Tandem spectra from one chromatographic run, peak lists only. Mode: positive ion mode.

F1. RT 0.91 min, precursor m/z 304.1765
304.1743; 100%
245.1283; 96%
217.1343; 29%
287.1502; 15%
259.1435; 14%
120.0807; 7%
98.0601; 7%
175.0870; 6%
200.1075; 4%
137.0196; 4%
60.0559; 3%

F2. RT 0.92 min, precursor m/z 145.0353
122.0192; 100%
121.9661; 47%
118.0650; 27%
84.9599; 9%
97.0076; 9%
62.9294; 7%
103.9556; 5%
104.0087; 4%

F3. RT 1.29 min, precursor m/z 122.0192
122.0192; 100%
97.0077; 20%
62.9294; 17%
72.9374; 8%
116.9661; 6%
78.9971; 3%
99.0033; 3%
103.9556; 2%
104.0085; 2%
90.9476; 2%
60.9869; 2%
80.9451; 1%
120.0234; 1%
84.9598; 1%
95.0495; 1%

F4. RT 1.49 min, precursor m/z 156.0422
113.9636; 100%
72.9373; 87%
156.0418; 76%
131.9743; 47%
90.9476; 25%
115.9640; 16%
114.9639; 11%
97.0284; 7%
132.9756; 6%
132.9585; 5%
73.9379; 5%
133.9747; 5%
74.0968; 4%
107.0679; 4%
130.0631; 4%
76.0073; 3%
67.0250; 3%
57.0543; 3%
72.0174; 3%
53.0248; 3%

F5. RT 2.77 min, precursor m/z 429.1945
429.1938; 100%
145.1011; 15%
159.1169; 15%
283.2041; 14%
331.2248; 10%
295.2063; 10%
86.0965; 9%
119.0859; 8%
84.0810; 8%
218.2485; 7%

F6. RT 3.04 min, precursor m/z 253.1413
253.1407; 100%
206.1540; 14%
234.1489; 13%
235.1516; 8%
115.1071; 2%
161.0354; 2%

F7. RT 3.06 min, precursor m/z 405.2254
405.2250; 100%
387.2137; 12%
86.0963; 2%
111.1125; 2%
279.8143; 2%
101.0135; 1%
111.8492; 1%

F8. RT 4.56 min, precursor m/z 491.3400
491.3344; 100%
82.9453; 12%
480.1862; 8%
66.0455; 6%

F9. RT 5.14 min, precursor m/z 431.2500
413.2366; 100%
125.8780; 47%
101.0536; 42%

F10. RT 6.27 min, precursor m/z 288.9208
90.9766; 100%
220.9346; 28%
157.5377; 10%
158.6412; 7%
211.3745; 6%
108.5444; 6%
177.5243; 5%
101.6220; 5%
60.7360; 5%
70.9705; 5%
55.3200; 5%

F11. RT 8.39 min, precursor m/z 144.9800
121.9661; 100%
62.9294; 20%
103.9556; 18%

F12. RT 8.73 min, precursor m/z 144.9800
121.9661; 100%
62.9294; 21%
103.9556; 18%

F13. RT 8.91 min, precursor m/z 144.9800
121.9661; 100%
62.9294; 19%
103.9555; 16%

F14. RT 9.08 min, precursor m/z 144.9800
121.9661; 100%
62.9294; 19%
103.9556; 15%
144.9821; 3%

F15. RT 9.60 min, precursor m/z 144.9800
121.9661; 100%
62.9294; 18%
103.9555; 11%

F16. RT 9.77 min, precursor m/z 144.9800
121.9661; 100%
62.9294; 21%
103.9556; 10%
144.9824; 3%

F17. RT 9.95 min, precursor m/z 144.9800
121.9661; 100%
62.9294; 20%
103.9556; 12%
144.9820; 4%

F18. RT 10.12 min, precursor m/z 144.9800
121.9661; 100%
62.9294; 21%
103.9555; 13%
144.9821; 4%

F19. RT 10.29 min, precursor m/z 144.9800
121.9661; 100%
62.9294; 21%
103.9556; 14%

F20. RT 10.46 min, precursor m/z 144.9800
121.9661; 100%
62.9295; 18%
103.9555; 12%
144.9821; 3%

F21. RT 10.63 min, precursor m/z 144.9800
121.9661; 100%
62.9295; 19%
103.9556; 14%
144.9822; 4%

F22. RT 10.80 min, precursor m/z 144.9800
121.9660; 100%
62.9294; 18%
103.9555; 14%
144.9820; 3%

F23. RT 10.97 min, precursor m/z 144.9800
121.9661; 100%
62.9294; 20%
103.9555; 14%
144.9821; 3%

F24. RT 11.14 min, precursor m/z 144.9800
121.9661; 100%
62.9295; 18%
103.9555; 12%
144.9821; 4%

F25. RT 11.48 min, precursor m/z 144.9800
121.9661; 100%
62.9295; 20%
103.9556; 16%

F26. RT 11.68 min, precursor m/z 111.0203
70.0653; 100%
69.0450; 74%

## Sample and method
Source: Rattus norvegicus
MS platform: Q Exactive
Preparation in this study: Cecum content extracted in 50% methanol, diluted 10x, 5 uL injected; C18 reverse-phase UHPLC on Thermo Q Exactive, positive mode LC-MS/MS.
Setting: site MI
Method: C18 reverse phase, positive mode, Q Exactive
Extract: 50% MeOH
Material: cecum
Data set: CMI - SEED - Cecum Metabolomics
Tags: rat, cecum, SEED, CMI
